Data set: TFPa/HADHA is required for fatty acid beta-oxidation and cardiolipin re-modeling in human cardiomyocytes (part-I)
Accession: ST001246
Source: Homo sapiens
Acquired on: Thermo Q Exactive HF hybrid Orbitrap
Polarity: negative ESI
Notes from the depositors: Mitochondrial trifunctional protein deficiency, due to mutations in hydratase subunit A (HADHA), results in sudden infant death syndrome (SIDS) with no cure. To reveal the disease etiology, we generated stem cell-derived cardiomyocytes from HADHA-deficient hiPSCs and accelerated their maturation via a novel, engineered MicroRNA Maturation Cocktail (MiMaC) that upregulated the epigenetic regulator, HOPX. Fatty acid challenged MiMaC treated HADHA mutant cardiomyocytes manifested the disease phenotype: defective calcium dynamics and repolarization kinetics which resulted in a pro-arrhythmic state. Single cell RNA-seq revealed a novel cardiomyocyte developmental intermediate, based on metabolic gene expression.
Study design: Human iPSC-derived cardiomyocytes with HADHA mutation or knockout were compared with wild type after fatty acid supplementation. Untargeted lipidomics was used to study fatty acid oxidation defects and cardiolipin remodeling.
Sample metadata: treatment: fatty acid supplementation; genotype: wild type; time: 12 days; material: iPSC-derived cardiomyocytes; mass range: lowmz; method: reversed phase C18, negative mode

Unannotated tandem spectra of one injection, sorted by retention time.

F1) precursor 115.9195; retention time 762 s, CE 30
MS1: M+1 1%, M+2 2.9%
89.0130 | 3.3; 99.9246 | 26.3; 115.9195 | 100.0

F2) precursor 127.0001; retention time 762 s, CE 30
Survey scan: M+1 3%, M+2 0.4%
77.7880 | 85.0; 81.3025 | 98.5; 84.8899 | 86.1; 89.7155 | 81.3; 89.8455 | 84.7; 104.0316 | 100.0

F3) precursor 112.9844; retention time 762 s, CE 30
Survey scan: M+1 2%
70.9660 | 100.0

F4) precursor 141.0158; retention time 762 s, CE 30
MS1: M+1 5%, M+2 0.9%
74.9488 | 96.7; 84.9296 | 93.5; 94.2167 | 88.1; 125.8719 | 100.0

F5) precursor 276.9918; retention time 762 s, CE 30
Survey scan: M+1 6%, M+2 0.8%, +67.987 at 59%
112.9844 | 58.7; 127.0001 | 100.0; 141.0157 | 12.3

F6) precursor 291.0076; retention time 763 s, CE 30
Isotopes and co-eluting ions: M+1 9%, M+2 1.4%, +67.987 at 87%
127.0002 | 100.0; 141.0159 | 43.7

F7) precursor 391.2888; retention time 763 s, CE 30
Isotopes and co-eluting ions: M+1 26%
72.9038 | 5.0; 100.9327 | 43.7; 115.9196 | 66.8; 127.0010 | 6.2; 158.9748 | 100.0; 217.1763 | 23.8; 331.2657 | 50.2; 342.3982 | 5.6

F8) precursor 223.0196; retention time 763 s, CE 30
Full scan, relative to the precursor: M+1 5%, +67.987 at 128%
99.9246 | 6.1; 141.0159 | 100.0; 141.0511 | 5.0; 176.9491 | 6.1; 199.8508 | 8.6

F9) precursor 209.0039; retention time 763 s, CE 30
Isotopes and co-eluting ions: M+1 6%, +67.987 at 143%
84.9894 | 5.8; 127.0002 | 100.0; 127.0366 | 5.2; 141.0158 | 20.5; 141.0520 | 4.0

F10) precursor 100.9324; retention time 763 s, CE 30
99.9246 | 43.0; 100.9324 | 100.0

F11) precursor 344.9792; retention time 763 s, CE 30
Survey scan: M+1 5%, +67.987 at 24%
112.9844 | 100.0; 127.0002 | 71.3; 141.0159 | 20.1

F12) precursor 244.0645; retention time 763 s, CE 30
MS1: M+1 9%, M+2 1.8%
100.9323 | 42.0; 115.9195 | 100.0; 158.9745 | 37.3; 166.0319 | 6.7; 184.0428 | 62.8; 216.7980 | 4.3; 217.8998 | 10.3

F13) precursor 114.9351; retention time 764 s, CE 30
97.9297 | 0.7; 114.9351 | 100.0

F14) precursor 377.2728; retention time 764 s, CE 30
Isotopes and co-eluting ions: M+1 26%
100.9327 | 54.0; 115.9198 | 100.0; 142.1831 | 50.4; 142.9584 | 47.9; 143.8591 | 66.0; 158.9746 | 61.3; 282.8778 | 54.3; 316.0855 | 59.2

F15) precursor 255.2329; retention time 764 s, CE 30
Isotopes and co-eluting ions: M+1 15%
115.9193 | 1.7; 186.9301 | 0.5; 217.5436 | 1.3; 255.2330 | 100.0

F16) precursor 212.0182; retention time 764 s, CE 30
92.0493 | 26.9; 134.0269 | 5.8; 136.0427 | 18.7; 141.0004 | 29.7; 146.0963 | 43.0; 148.1122 | 100.0; 156.0115 | 19.1

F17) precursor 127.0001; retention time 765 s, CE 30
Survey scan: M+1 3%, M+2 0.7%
89.5986 | 100.0; 113.2999 | 99.7

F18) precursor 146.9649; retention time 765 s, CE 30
72.7056 | 87.4; 75.5310 | 89.8; 95.4933 | 100.0

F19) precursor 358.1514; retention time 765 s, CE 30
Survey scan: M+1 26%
166.0321 | 15.1; 184.0429 | 100.0; 298.1301 | 64.8; 325.9332 | 14.5

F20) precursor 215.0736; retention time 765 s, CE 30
72.9917 | 0.8; 92.0491 | 1.4; 93.0527 | 1.8; 112.9065 | 0.9; 123.9889 | 0.9; 143.9989 | 1.1; 147.0995 | 4.7; 149.1155 | 10.6; 182.8576 | 1.9; 199.8184 | 0.8; 215.0734 | 100.0

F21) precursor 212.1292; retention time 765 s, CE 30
92.0493 | 28.6; 134.0269 | 5.7; 136.0428 | 24.1; 141.0004 | 34.2; 146.0966 | 49.8; 148.1122 | 100.0; 156.0117 | 23.8

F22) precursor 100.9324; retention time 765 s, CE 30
99.9246 | 50.9; 100.9324 | 100.0

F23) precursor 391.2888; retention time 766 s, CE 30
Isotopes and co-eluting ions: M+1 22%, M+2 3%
129.1055 | 11.1; 145.8253 | 11.9; 158.9756 | 16.3; 168.0223 | 11.8; 331.2661 | 100.0

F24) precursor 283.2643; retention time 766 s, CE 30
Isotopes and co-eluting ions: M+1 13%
118.9407 | 0.9; 200.9446 | 21.7; 220.1427 | 1.2; 283.2644 | 100.0

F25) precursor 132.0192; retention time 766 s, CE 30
77.0132 | 100.0; 91.0291 | 33.8; 97.1057 | 15.9; 106.8787 | 18.8; 114.1203 | 22.9; 129.9605 | 19.5

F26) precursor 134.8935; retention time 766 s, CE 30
99.9246 | 1.6; 134.8936 | 100.0

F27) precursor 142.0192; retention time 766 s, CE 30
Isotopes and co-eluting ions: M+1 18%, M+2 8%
92.0789 | 100.0

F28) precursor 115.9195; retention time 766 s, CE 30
72.0735 | 2.4; 89.0133 | 12.7; 99.9245 | 28.1; 115.9194 | 100.0

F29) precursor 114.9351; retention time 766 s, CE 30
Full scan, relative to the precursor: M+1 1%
97.9302 | 3.9; 114.9350 | 100.0

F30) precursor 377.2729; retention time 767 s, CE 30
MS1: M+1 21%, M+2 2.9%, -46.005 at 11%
70.9467 | 48.0; 139.1245 | 53.0; 187.0839 | 58.5; 294.9037 | 100.0
